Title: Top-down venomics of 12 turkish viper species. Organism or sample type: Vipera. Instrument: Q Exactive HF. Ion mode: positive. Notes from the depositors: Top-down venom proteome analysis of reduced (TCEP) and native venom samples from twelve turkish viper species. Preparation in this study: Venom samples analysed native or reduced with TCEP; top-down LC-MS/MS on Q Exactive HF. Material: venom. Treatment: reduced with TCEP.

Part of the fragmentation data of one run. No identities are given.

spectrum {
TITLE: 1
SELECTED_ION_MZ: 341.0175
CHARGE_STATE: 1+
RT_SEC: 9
73.0474/0.22;91.0579/1.00;92.0574/0.03;92.0613/0.01;93.0371/0.02;114.0737/0.03;116.0529/0.01;218.8641/0.03;218.8662/0.05;218.8679/0.01;
218.8696/0.02;218.8710/0.03;218.8722/0.03;268.9782/0.01;283.0304/0.01;285.0096/0.05;286.0090/0.01;299.0617/0.09;300.0611/0.01;301.0584/0.01;
303.3295/0.02;324.9865/0.07;325.9861/0.02;341.0180/0.02
}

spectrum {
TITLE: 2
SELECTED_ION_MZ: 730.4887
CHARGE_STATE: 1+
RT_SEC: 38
74.0970/0.25;89.0042/0.06;147.1857/0.09;183.1623/0.62;185.1593/0.09;188.8996/0.06;197.9435/0.06;200.1087/0.07;216.8054/0.07;219.0625/1.00;
231.2779/0.07;274.7218/0.06;303.3284/0.19;303.3310/0.11;308.7909/0.06;341.8777/0.06;354.1937/0.07;381.8601/0.07;390.7381/0.07;409.3026/0.07;
417.0133/0.07;419.8899/0.06;428.7260/0.06;444.4917/0.06;486.0797/0.07;487.0317/0.07;491.9286/0.06;506.7110/0.07;508.7089/0.06;509.9277/0.07;
546.4497/0.07;600.3972/0.07;605.4993/0.06;614.8806/0.07;615.9606/0.08;668.1758/0.08
}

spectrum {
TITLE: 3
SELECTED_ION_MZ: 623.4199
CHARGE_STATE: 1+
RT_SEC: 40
63.9001/0.07;74.0971/1.00;80.9484/0.06;98.9806/0.07;126.1288/0.07;183.1624/0.44;184.1658/0.11;185.1594/0.36;186.1626/0.08;216.9269/0.07;
219.0713/0.15;219.0728/0.29;219.0745/0.61;219.0765/0.55;219.0794/0.16;219.0809/0.11;219.0837/0.11;219.1015/0.08;219.1041/0.33;219.1054/0.30;
219.1066/0.16;219.1081/0.09;219.1111/0.08;237.8105/0.07;303.3296/0.37;315.9447/0.06;322.1400/0.07;340.8286/0.06;351.9225/0.07;354.8266/0.08;
360.0792/0.07;370.9477/0.06;398.8476/0.07;523.0976/0.07;558.7803/0.07;602.6443/0.08
}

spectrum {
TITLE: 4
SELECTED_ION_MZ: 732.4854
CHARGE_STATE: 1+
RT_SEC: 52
56.0435/0.07;74.0970/0.26;109.0280/0.06;122.9932/0.07;136.0737/0.06;137.0441/0.07;166.2073/0.08;167.9930/0.07;183.1623/0.41;185.1593/0.20;
211.7974/0.08;219.0627/0.30;219.0645/1.00;219.0918/0.08;219.0943/0.13;219.0966/0.18;219.0989/0.08;219.1015/0.07;269.8562/0.07;290.2559/0.06;
303.3290/0.30;327.1225/0.07;331.8600/0.07;364.4174/0.07;429.0761/0.06;440.1231/0.07;461.4470/0.08;475.2431/0.07;515.2236/0.07;516.7131/0.07;
527.1484/0.07;628.1193/0.08;647.9634/0.07
}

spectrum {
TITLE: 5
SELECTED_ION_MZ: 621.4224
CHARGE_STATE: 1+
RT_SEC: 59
69.0220/0.05;74.0970/1.00;75.1003/0.08;95.1252/0.05;102.0088/0.06;147.1855/0.17;154.8065/0.06;165.1883/0.05;178.9413/0.06;183.1622/0.89;
185.1593/0.20;198.1789/0.05;219.0785/0.09;219.0798/0.16;219.0811/0.33;219.0827/0.56;219.0852/0.34;219.0878/0.16;219.1104/0.11;219.1126/0.13;
256.2548/0.05;269.2405/0.05;288.2618/0.06;299.8673/0.05;303.3286/0.18;325.8478/0.05;382.1686/0.05;400.7289/0.06;440.2721/0.05;496.2277/0.05;
498.3741/0.05;506.7787/0.06;509.9152/0.05;550.7473/0.06;599.5850/0.05;602.8747/0.05
}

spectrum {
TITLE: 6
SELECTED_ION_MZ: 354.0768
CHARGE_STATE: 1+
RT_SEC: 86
62.9824/0.07;73.0474/0.02;91.0579/0.08;104.0087/0.07;104.9927/0.18;124.0371/0.01;132.9873/1.00;133.9907/0.02;143.0316/0.02;144.0397/0.03;
146.0189/0.11;158.0189/0.01;172.0345/0.07;188.0294/0.02;198.0502/0.02;206.0401/0.01;216.0244/0.19;217.0277/0.01;226.0686/0.12;244.0791/0.31;
245.0825/0.02;285.0096/0.04;318.0559/0.01;336.0664/0.13;337.0698/0.01;354.0770/0.14
}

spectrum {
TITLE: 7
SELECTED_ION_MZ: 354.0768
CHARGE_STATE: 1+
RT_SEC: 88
62.9824/0.07;73.0474/0.15;91.0579/0.57;92.0574/0.02;104.0087/0.07;104.9927/0.18;110.0716/0.02;132.9873/1.00;133.9907/0.03;143.0316/0.02;
144.0396/0.04;146.0189/0.11;159.0206/0.02;161.0363/0.04;172.0345/0.07;177.0312/0.08;177.1387/0.04;191.0815/0.02;206.0401/0.02;216.0244/0.19;
217.0277/0.02;219.0788/0.05;226.0686/0.10;227.0720/0.02;233.0574/0.08;244.0792/0.31;245.0826/0.02;250.1299/0.02;251.0679/0.30;252.0712/0.02;
268.9783/0.02;285.0096/0.34;286.0092/0.05;303.0201/0.03;336.0665/0.12;354.0771/0.12
}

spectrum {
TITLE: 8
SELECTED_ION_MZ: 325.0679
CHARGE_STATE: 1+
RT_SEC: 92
55.0185/0.02;102.9947/0.01;105.0103/0.03;115.0310/0.01;131.0257/0.04;143.0257/0.05;159.0206/0.19;161.0362/0.22;162.0395/0.01;173.0362/0.04;
177.0311/0.28;178.0344/0.02;191.0467/0.03;233.0573/0.34;234.0606/0.03;251.0677/1.00;252.0711/0.09;325.0680/0.29
}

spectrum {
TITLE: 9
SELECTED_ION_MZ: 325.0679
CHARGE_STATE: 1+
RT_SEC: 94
55.0186/0.02;70.0658/0.01;102.9947/0.02;105.0104/0.04;115.0310/0.02;121.0051/0.01;131.0258/0.04;143.0257/0.05;159.0206/0.19;160.0240/0.01;
161.0362/0.23;162.0396/0.01;173.0363/0.05;177.0312/0.33;178.0345/0.02;179.0468/0.01;191.0468/0.03;230.1136/0.02;233.0573/0.33;234.0607/0.03;
251.0678/1.00;252.0712/0.11;253.0721/0.01;325.0682/0.27
}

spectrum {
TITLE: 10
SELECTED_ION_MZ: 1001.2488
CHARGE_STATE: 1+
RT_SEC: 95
161.0363/0.01;177.0312/0.02;233.0574/0.03;249.0522/0.02;251.0679/1.00;252.0712/0.05;286.1509/0.12;287.1543/0.01;303.3300/0.06;325.0683/0.09;
342.9641/0.09;358.1049/0.01;360.9746/0.07;488.2016/0.01;542.9772/0.05;551.0170/0.01;569.0274/0.02;587.0374/0.02;588.0413/0.01;609.0195/0.01;
616.9390/0.01
}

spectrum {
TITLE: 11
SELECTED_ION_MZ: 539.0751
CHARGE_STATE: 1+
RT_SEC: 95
74.0970/0.01;94.0656/0.01;216.9937/0.14;233.0574/0.01;235.0043/0.25;251.0679/0.11;289.0147/1.00;289.0446/0.04;290.0181/0.06;290.9715/0.02;
307.0253/0.89;307.0425/0.25;308.0287/0.05;308.0435/0.02;308.9820/0.01;330.0413/0.05;349.0723/0.01;361.0531/0.05;363.0418/0.01;395.0506/0.01;
449.0610/0.04;466.9955/0.01;467.0542/0.02;467.0717/0.11;539.0755/0.01
}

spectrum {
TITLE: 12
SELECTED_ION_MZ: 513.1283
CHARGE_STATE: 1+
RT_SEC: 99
143.0258/0.01;159.0207/0.03;161.0363/0.07;177.0312/0.10;191.0468/0.01;233.0574/0.20;234.0607/0.01;248.9610/0.02;251.0679/0.09;263.0679/0.02;
266.9716/0.03;281.0785/0.03;290.9715/0.01;308.9821/0.03;320.9821/0.12;321.9854/0.01;335.0889/1.00;336.0923/0.11;338.9927/0.08;513.1287/0.10
}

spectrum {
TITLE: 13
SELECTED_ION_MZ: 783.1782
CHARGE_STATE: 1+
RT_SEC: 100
177.0311/0.01;195.1818/0.01;219.0792/0.02;219.0806/0.14;233.0573/0.05;249.0523/0.08;251.0679/1.00;252.0712/0.04;267.0628/0.10;303.3301/0.04;
514.6197/0.01
}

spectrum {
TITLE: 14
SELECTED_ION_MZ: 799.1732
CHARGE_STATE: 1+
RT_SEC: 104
69.0383/0.01;70.0657/0.01;82.0474/0.01;94.9161/0.01;121.8547/0.01;129.1025/0.01;156.0488/0.01;158.0564/0.01;174.8452/0.01;231.0417/0.03;
249.0523/0.77;250.0556/0.05;267.0628/1.00;268.0661/0.05;303.1294/0.01;303.3291/0.11;331.9861/0.01;391.9947/0.01;499.1604/0.01;543.9401/0.01;
647.8514/0.01;720.4788/0.01;720.4891/0.02;720.4984/0.02;745.3922/0.01;754.4922/0.01;762.3957/0.01
}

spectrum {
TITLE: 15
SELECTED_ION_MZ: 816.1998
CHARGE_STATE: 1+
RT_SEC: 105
73.8850/0.01;89.0093/0.01;91.0578/0.03;219.0816/0.03;219.0830/0.17;236.9340/0.01;249.0523/0.33;250.0555/0.03;267.0628/1.00;268.0661/0.07;
285.0097/0.01;303.3294/0.05;346.9483/0.01;355.0694/0.01;466.2880/0.01;493.1714/0.01;535.7480/0.01;624.9848/0.02;750.1339/0.01;791.7356/0.01;
800.8552/0.01
}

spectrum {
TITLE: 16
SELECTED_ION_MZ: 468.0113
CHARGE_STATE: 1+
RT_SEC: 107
136.9086/0.08;137.0459/0.21;154.9192/0.14;180.9348/0.07;185.9376/0.06;187.9169/0.09;188.9247/0.21;193.9791/0.39;197.9376/0.05;200.9610/0.11;
203.9998/0.06;205.9274/0.08;211.9896/0.09;219.0886/0.05;219.9583/0.08;219.9947/0.08;231.0418/0.06;237.9689/0.32;239.9845/0.05;247.9896/1.00;
249.0523/0.60;250.0053/0.10;250.0556/0.06;253.9637/0.81;255.9794/0.13;267.0629/0.05;271.9743/0.06;275.9845/0.11;293.0592/0.65;293.9950/0.82;
294.0624/0.08;294.9984/0.07;311.0698/0.11;378.0161/0.08;403.9954/0.14;422.0059/0.14
}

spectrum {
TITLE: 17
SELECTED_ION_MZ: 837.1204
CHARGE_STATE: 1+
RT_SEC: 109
219.0831/0.02;219.0845/0.06;249.0522/0.01;251.0680/0.01;303.3307/0.01;305.0097/0.27;306.0130/0.02;323.0203/0.57;324.0236/0.03;341.0308/0.01;
346.0363/0.02;509.0650/0.04;553.0548/0.11;571.0653/1.00;572.0687/0.14
}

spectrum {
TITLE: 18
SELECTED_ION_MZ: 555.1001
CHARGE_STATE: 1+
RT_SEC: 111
161.0363/0.01;177.0312/0.01;219.0942/0.01;232.9660/0.02;233.0573/0.03;250.9766/0.03;251.0679/0.40;252.0712/0.07;271.0341/0.07;286.9992/0.01;
289.0149/0.01;289.0446/1.00;290.0480/0.11;304.9871/0.10;305.0096/0.18;305.9904/0.03;306.0130/0.02;307.0426/0.02;323.0202/0.29;324.0236/0.02;
327.1661/0.01;483.0492/0.01;537.0772/0.02;539.0659/0.03
}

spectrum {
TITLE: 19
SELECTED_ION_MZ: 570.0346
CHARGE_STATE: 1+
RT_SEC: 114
177.0312/0.03;233.0574/0.05;236.9610/0.03;247.9895/0.06;248.9610/0.05;249.0523/0.15;250.9767/0.03;251.0679/0.71;266.9716/0.11;267.0628/0.04;
276.9922/0.03;290.9715/0.03;293.9950/0.14;295.0028/0.06;296.0024/0.03;302.9716/0.07;304.9872/0.08;305.0097/0.11;308.9821/0.16;311.9609/0.08;
320.9820/0.85;321.9854/0.04;323.0203/0.16;323.9972/0.03;338.9926/1.00;339.9960/0.06;362.0085/0.04;367.9871/0.04;368.9950/0.10;385.9976/0.04;
424.0133/0.04;468.0032/0.04;478.9954/0.03;497.0059/0.63;498.0095/0.07;499.0216/0.03
}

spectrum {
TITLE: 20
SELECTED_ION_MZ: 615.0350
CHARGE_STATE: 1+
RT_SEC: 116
84.0813/0.04;84.9602/0.11;98.9758/0.07;116.9862/0.06;124.9912/0.05;134.9966/0.06;143.0017/0.21;161.0122/0.41;163.0279/0.05;186.9915/0.26;
205.0021/0.63;211.0279/0.08;223.0126/0.38;229.0384/0.05;230.9814/0.06;231.0176/0.05;248.9918/1.00;250.9766/0.04;251.0679/0.05;255.0177/0.05;
267.0024/0.25;273.0282/0.07;291.0023/0.05;299.0075/0.05;304.9872/0.09;317.0180/0.12;318.9973/0.09;319.0375/0.08;342.9973/0.05;348.9510/0.08;
361.0078/0.06;365.0431/0.08;386.9871/0.07;404.9977/0.24;423.0083/0.11;540.9700/0.10
}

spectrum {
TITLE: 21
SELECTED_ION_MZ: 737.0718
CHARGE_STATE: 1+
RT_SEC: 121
159.0206/0.01;161.0362/0.04;177.0312/0.05;233.0573/0.12;234.0607/0.01;251.0678/1.00;252.0712/0.11;253.0721/0.01;312.9950/0.01;331.0055/0.03;
367.0055/0.01;447.0235/0.01;509.0240/0.03;527.0345/0.03
}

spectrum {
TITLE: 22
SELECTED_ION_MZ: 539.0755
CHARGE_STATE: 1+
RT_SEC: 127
216.9938/0.14;235.0043/0.26;251.0679/0.02;271.0042/0.01;289.0147/1.00;290.0181/0.07;307.0252/0.85;308.0287/0.05;330.0413/0.05;349.0723/0.01;
467.0544/0.02;467.0716/0.01;539.0756/0.01
}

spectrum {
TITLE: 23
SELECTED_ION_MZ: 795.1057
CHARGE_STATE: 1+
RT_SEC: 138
129.1024/0.06;161.0363/0.16;177.0312/0.05;215.0467/0.12;233.0574/0.45;251.0679/0.66;252.0713/0.05;294.9845/0.13;303.3284/0.12;303.3311/0.07;
312.9950/0.23;331.0055/0.21;348.9949/0.12;351.0106/0.07;367.0056/0.21;385.0159/0.12;409.0079/0.14;437.0028/0.22;437.0396/0.06;446.0276/0.06;
447.0237/0.41;448.0267/0.05;452.9976/0.07;455.0133/0.31;465.0342/0.22;471.0084/0.13;481.0289/0.08;491.0130/0.10;499.0393/0.06;508.0276/0.08;
509.0241/1.00;510.0273/0.11;526.0384/0.06;527.0347/0.83;528.0383/0.13;545.0452/0.32
}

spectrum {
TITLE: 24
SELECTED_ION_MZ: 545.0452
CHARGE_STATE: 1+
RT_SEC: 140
143.0258/0.09;161.0363/0.44;177.0312/0.18;187.0519/0.18;215.0468/0.25;223.0107/0.11;233.0574/1.00;234.0607/0.10;251.0679/0.71;252.0712/0.07;
256.9688/0.08;294.9846/0.38;295.0318/0.44;305.0052/0.09;312.9950/0.71;313.0297/0.07;331.0056/0.78;332.0090/0.09;348.9950/0.19;367.0056/0.49;
385.0161/0.21;403.0338/0.10;409.0080/0.13;427.0186/0.07;437.0028/0.20;437.0393/0.07;447.0236/0.51;448.0272/0.09;452.9977/0.10;455.0135/0.28;
465.0342/0.16;471.0084/0.14;491.0134/0.13;509.0242/0.54;510.0282/0.09;527.0347/0.23
}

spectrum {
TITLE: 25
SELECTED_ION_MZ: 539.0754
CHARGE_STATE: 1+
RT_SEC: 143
129.1024/0.02;216.9938/0.17;218.0609/0.01;218.0631/0.01;235.0043/0.29;236.0076/0.02;251.0679/0.02;271.0042/0.01;289.0147/1.00;290.0181/0.10;
307.0252/0.81;308.0286/0.08;330.0413/0.05;345.0312/0.02;349.0721/0.01;363.0418/0.02;467.0544/0.01;467.0717/0.01;539.0754/0.01
}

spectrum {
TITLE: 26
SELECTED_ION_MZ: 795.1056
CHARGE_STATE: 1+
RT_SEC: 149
161.0362/0.13;177.0311/0.09;215.0467/0.09;219.0872/0.11;219.0886/0.45;233.0573/0.56;251.0678/0.65;294.9845/0.14;303.3304/0.10;312.9950/0.25;
313.9948/0.06;331.0055/0.32;348.9948/0.08;367.0056/0.23;385.0160/0.16;393.0127/0.05;403.0335/0.05;409.0078/0.12;437.0026/0.19;447.0236/0.39;
452.9975/0.09;455.0134/0.25;456.0167/0.06;465.0341/0.13;466.0376/0.05;471.0084/0.11;473.0239/0.10;481.0284/0.07;491.0134/0.12;499.0394/0.09;
509.0240/1.00;510.0279/0.22;527.0345/0.87;528.0384/0.17;545.0452/0.27;546.0483/0.08
}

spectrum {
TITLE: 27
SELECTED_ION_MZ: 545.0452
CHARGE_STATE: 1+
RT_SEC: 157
74.0970/0.07;143.0257/0.09;161.0363/0.42;177.0312/0.19;187.0519/0.16;215.0468/0.25;223.0107/0.17;233.0573/1.00;234.0607/0.06;251.0679/0.67;
256.9688/0.07;294.9845/0.34;295.0318/0.54;305.0052/0.09;312.9950/0.56;313.0296/0.07;331.0056/0.75;348.9950/0.20;367.0056/0.47;375.0025/0.06;
385.0161/0.23;403.0338/0.09;409.0079/0.15;437.0028/0.22;437.0392/0.06;447.0236/0.55;448.0272/0.06;452.9977/0.11;455.0133/0.27;465.0342/0.20;
471.0083/0.14;481.0292/0.08;491.0135/0.17;509.0241/0.56;510.0280/0.06;527.0346/0.24
}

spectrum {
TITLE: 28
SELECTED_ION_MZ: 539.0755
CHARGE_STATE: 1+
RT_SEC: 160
156.0768/0.02;216.9938/0.15;218.0149/0.02;235.0043/0.26;251.0679/0.02;271.0042/0.01;289.0147/1.00;290.0181/0.07;307.0253/0.86;308.0287/0.06;
330.0414/0.06;467.0544/0.02;467.0719/0.01;539.0755/0.01
}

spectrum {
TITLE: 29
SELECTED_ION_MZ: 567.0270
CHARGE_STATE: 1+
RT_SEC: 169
70.0657/0.07;187.0519/0.03;199.0131/0.04;213.1234/0.04;219.0912/0.07;219.0926/0.13;219.0945/0.12;233.0574/0.04;244.9927/0.06;249.0522/0.04;
251.0678/0.25;259.1554/0.05;316.9664/0.52;317.0136/1.00;318.0170/0.04;333.9807/0.05;334.9769/0.63;344.9977/0.06;360.9925/0.03;388.9873/0.11;
391.0030/0.03;406.2060/0.03;408.9691/0.04;436.9639/0.17;437.9674/0.03;449.0004/0.05;464.9952/0.19;475.9876/0.04;476.0085/0.03;476.9952/0.09;
492.9901/0.29;503.0107/0.04;521.0216/0.14;531.0056/0.04;549.0164/0.11;567.0272/0.03
}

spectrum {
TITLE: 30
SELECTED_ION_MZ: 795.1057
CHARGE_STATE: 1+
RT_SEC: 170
161.0363/0.10;177.0311/0.06;215.0468/0.12;233.0573/0.49;251.0679/0.63;252.0712/0.06;294.9845/0.09;303.3306/0.08;312.9951/0.18;331.0055/0.21;
348.9950/0.09;367.0056/0.29;375.0020/0.05;382.9922/0.05;385.0161/0.15;398.9871/0.05;403.0336/0.05;409.0075/0.06;437.0025/0.17;437.0392/0.06;
447.0236/0.37;452.9980/0.08;455.0133/0.32;465.0343/0.20;471.0081/0.09;473.0238/0.08;481.0287/0.06;491.0133/0.11;499.0396/0.06;508.0277/0.10;
509.0240/0.94;510.0273/0.08;527.0345/1.00;528.0385/0.05;544.0491/0.06;545.0452/0.37
}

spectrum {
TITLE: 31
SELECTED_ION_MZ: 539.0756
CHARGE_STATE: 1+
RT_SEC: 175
150.0663/0.01;216.9938/0.17;217.9972/0.01;235.0043/0.28;236.0076/0.01;251.0679/0.02;271.0043/0.01;289.0148/1.00;290.0182/0.11;307.0253/0.85;
308.0287/0.09;330.0414/0.05;345.0314/0.01;363.0419/0.03;467.0544/0.01;467.0718/0.01;539.0756/0.01
}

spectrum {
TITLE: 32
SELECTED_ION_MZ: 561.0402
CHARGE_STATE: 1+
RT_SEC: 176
70.0658/0.04;74.0971/0.13;161.0363/0.03;187.0519/0.04;197.0922/0.03;215.0468/0.03;219.0884/0.07;219.0901/0.10;233.0574/0.09;249.0522/0.08;
251.0679/0.13;252.0713/0.03;266.1135/0.09;303.3302/0.04;310.9967/1.00;311.0266/0.24;312.0002/0.06;312.9951/0.03;328.9899/0.13;329.0073/0.14;
331.0056/0.03;337.1505/0.04;364.9899/0.05;383.0007/0.05;401.0111/0.03;452.9978/0.03;463.0187/0.06;470.0006/0.05;471.0084/0.04;481.0289/0.04;
499.0394/0.03;507.0088/0.06;525.0190/0.25;526.0229/0.04;543.0296/0.09;544.0332/0.03
}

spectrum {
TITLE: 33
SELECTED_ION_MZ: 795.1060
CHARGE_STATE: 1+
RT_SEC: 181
70.0658/0.12;161.0362/0.07;213.1234/0.09;215.0468/0.11;217.2251/0.53;217.2271/0.23;217.2288/0.14;217.2304/0.13;217.2320/0.18;217.2334/0.30;
217.2346/0.29;217.2358/0.12;233.0574/0.53;251.0679/0.51;294.9845/0.07;303.3299/0.21;312.9949/0.22;313.9982/0.07;331.0057/0.19;348.9948/0.07;
367.0058/0.28;385.0160/0.07;409.0079/0.07;437.0027/0.14;447.0236/0.27;448.0270/0.09;455.0135/0.27;465.0342/0.19;471.0083/0.14;473.0239/0.08;
491.0132/0.10;509.0242/1.00;510.0280/0.13;527.0347/0.80;528.0383/0.22;545.0451/0.16
}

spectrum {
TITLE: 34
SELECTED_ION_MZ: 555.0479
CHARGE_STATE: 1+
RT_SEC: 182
161.0362/0.03;177.0311/0.04;219.0926/0.01;219.0945/0.01;232.9660/0.04;233.0573/0.08;234.0606/0.01;250.9766/0.07;251.0678/1.00;251.1026/0.02;
252.0712/0.11;289.0446/0.01;304.9870/0.25;305.0096/0.06;305.9904/0.03;322.9976/0.01;323.0202/0.09;324.0237/0.01
}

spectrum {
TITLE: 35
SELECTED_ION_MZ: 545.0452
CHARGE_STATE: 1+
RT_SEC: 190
143.0258/0.09;161.0363/0.45;177.0312/0.19;187.0519/0.13;215.0468/0.22;223.0107/0.24;233.0574/1.00;234.0608/0.06;251.0679/0.70;256.9688/0.07;
294.9846/0.35;295.0318/0.94;305.0052/0.10;312.9950/0.63;313.0297/0.12;330.0094/0.06;331.0056/0.74;348.9950/0.19;367.0056/0.46;375.0025/0.07;
385.0162/0.22;393.0129/0.06;403.0337/0.09;409.0080/0.16;427.0184/0.06;437.0029/0.20;447.0236/0.54;448.0269/0.07;452.9977/0.10;455.0133/0.27;
465.0344/0.19;471.0083/0.13;481.0291/0.08;491.0134/0.14;509.0241/0.54;527.0347/0.25
}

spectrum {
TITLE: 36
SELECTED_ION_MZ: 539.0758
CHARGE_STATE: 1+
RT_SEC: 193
216.9938/0.14;218.2201/0.02;218.2249/0.01;235.0043/0.25;251.0679/0.02;289.0147/1.00;290.0182/0.06;307.0253/0.83;308.0287/0.05;330.0413/0.05;
349.0723/0.01;467.0543/0.02;467.0718/0.01;539.0756/0.01
}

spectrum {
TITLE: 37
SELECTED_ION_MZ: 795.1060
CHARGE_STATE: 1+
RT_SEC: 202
161.0363/0.09;215.0468/0.08;217.1624/0.13;217.1647/0.58;217.1666/0.18;217.1683/0.13;217.1698/0.17;217.1714/0.23;217.1728/0.33;217.1740/0.25;
233.0574/0.44;251.0680/0.47;303.3281/0.08;303.3308/0.13;312.9950/0.14;331.0055/0.20;348.9951/0.09;367.0058/0.22;385.0161/0.14;427.0187/0.06;
437.0027/0.17;447.0237/0.34;448.0268/0.07;452.9979/0.07;455.0134/0.21;465.0342/0.10;471.0084/0.12;473.0240/0.08;481.0292/0.10;491.0134/0.07;
508.0282/0.10;509.0242/1.00;510.0274/0.07;527.0349/0.78;528.0380/0.08;545.0453/0.27
}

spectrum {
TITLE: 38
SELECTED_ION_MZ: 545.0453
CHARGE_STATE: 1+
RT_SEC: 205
143.0257/0.07;161.0363/0.34;177.0312/0.16;187.0519/0.12;215.0468/0.19;223.0107/0.27;233.0573/0.81;234.0607/0.06;251.0679/0.55;256.9689/0.06;
294.9845/0.30;295.0317/1.00;296.0352/0.11;305.0052/0.09;312.9950/0.49;313.0296/0.12;315.0182/0.07;331.0056/0.63;332.0089/0.06;348.9950/0.16;
367.0056/0.34;385.0161/0.19;398.9872/0.06;403.0338/0.08;409.0080/0.12;437.0028/0.16;447.0235/0.38;448.0272/0.07;452.9977/0.08;455.0133/0.22;
465.0343/0.16;471.0084/0.08;491.0134/0.13;509.0240/0.41;510.0280/0.07;527.0346/0.17
}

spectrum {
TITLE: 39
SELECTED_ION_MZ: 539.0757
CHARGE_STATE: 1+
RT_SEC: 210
216.9937/0.18;217.9970/0.01;219.0951/0.02;219.0967/0.02;235.0042/0.31;236.0074/0.02;251.0678/0.02;271.0041/0.01;289.0146/1.00;290.0180/0.11;
290.1084/0.01;307.0251/0.85;308.0286/0.08;330.0411/0.05;349.0721/0.01;363.0417/0.02;467.0540/0.02;467.0717/0.01
}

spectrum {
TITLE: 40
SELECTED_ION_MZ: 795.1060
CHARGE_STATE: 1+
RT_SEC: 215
161.0362/0.21;187.0519/0.12;213.1234/0.12;217.2316/1.00;217.2336/0.31;217.2353/0.22;217.2369/0.24;217.2385/0.32;217.2399/0.54;217.2411/0.48;
217.2423/0.18;233.0573/0.43;233.0590/0.11;251.0679/0.62;252.0714/0.10;269.1395/0.10;294.9844/0.13;303.3297/0.38;312.9952/0.23;331.0055/0.30;
367.0055/0.18;385.0161/0.15;437.0030/0.15;447.0237/0.37;448.0269/0.10;455.0134/0.38;465.0341/0.20;481.0291/0.10;491.0136/0.13;499.0395/0.14;
509.0241/0.93;510.0273/0.16;527.0347/0.85;528.0337/0.10;528.0384/0.15;545.0455/0.37
}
